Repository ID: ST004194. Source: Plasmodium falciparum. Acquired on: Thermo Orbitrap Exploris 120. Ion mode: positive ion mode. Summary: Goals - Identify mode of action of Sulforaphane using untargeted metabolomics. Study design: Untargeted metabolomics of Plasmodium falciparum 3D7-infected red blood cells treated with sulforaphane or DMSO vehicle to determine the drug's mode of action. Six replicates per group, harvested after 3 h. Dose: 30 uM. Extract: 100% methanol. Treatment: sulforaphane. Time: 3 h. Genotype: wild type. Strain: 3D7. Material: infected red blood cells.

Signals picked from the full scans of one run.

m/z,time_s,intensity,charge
286.176,453,8.3e5,-
214.099,453,5.5e5,-
239.098,454,1.7e6,-
998.685,454,1.6e6,-
1026.715,454,6.1e5,-
698.255,454,3.5e5,-
352.165,455,6.3e5,-
212.089,455,5.0e5,-
1000.690,455,3.5e5,-
582.325,455,3.1e5,-
238.099,455,2.6e5,-
698.526,455,7.5e5,-
711.278,455,2.5e5,-
781.299,456,4.5e5,-
625.237,456,3.3e5,-
996.668,456,2.8e5,-
225.098,457,1.9e6,-
349.767,457,1.4e6,-
227.183,457,3.3e5,-
498.402,458,1.6e6,1
285.241,458,4.1e5,-
412.797,458,3.6e5,-
472.176,458,3.5e5,-
679.463,458,2.4e5,-
90.091,459,2.4e6,-
1027.719,459,4.7e5,-
129.102,459,3.6e5,-
331.254,459,3.2e5,-
231.134,459,3.2e5,-
349.274,459,3.1e5,-
179.035,459,2.8e5,-
294.155,460,1.4e6,-
409.212,460,1.1e6,-
186.124,460,6.8e5,-
327.170,460,6.6e5,-
532.254,460,5.2e5,-
340.273,460,4.7e5,-
219.097,460,4.4e5,-
229.182,460,3.5e5,-
634.541,460,3.1e5,-
226.102,460,2.6e5,-
347.124,460,2.6e5,-
948.374,461,3.9e5,-
279.093,461,2.5e5,-
628.286,462,5.9e5,-
624.236,462,5.8e5,-
370.209,462,4.2e5,-
893.395,463,3.9e5,-
312.265,463,3.3e5,-
452.190,464,1.6e6,-
999.687,464,9.2e5,-
453.364,464,8.6e5,-
253.085,464,5.7e5,-
679.550,464,5.4e5,-
212.102,464,5.0e5,-
526.373,464,4.6e5,-
340.273,464,4.4e5,-
213.095,464,4.4e5,-
276.144,464,4.1e5,-
977.383,464,3.5e5,-
484.244,464,2.6e5,-
120.081,465,2.1e6,-
399.188,465,6.5e5,-
685.300,465,5.2e5,2
790.844,465,3.7e5,-
542.428,465,2.5e5,-
413.297,465,2.4e5,-
477.227,465,4.6e5,-
381.177,465,3.6e5,-
923.900,465,3.6e5,-
622.348,465,3.3e5,-
566.428,465,3.0e5,-
212.090,466,4.0e5,-
804.851,466,3.9e5,-
679.481,466,3.4e5,-
761.092,467,4.7e5,-
213.095,467,4.3e5,-
1024.700,467,3.3e5,-
343.307,467,2.7e5,-
701.559,467,2.4e5,-
212.088,468,4.8e5,-
166.090,468,4.2e5,-
192.123,468,2.9e5,-
194.085,469,6.5e5,-
977.543,469,5.7e5,-
225.131,469,4.8e5,-
215.094,469,2.6e5,-
329.182,469,2.5e5,-
239.093,470,1.1e6,1
880.383,470,4.9e5,1
360.180,470,2.6e5,-
760.312,471,1.1e6,-
212.102,471,4.2e5,-
543.161,471,3.5e5,-
690.289,471,2.9e5,-
244.111,472,1.6e6,1
924.149,472,1.1e6,-
241.113,472,5.9e5,-
313.071,472,4.9e5,-
319.140,472,4.4e5,-
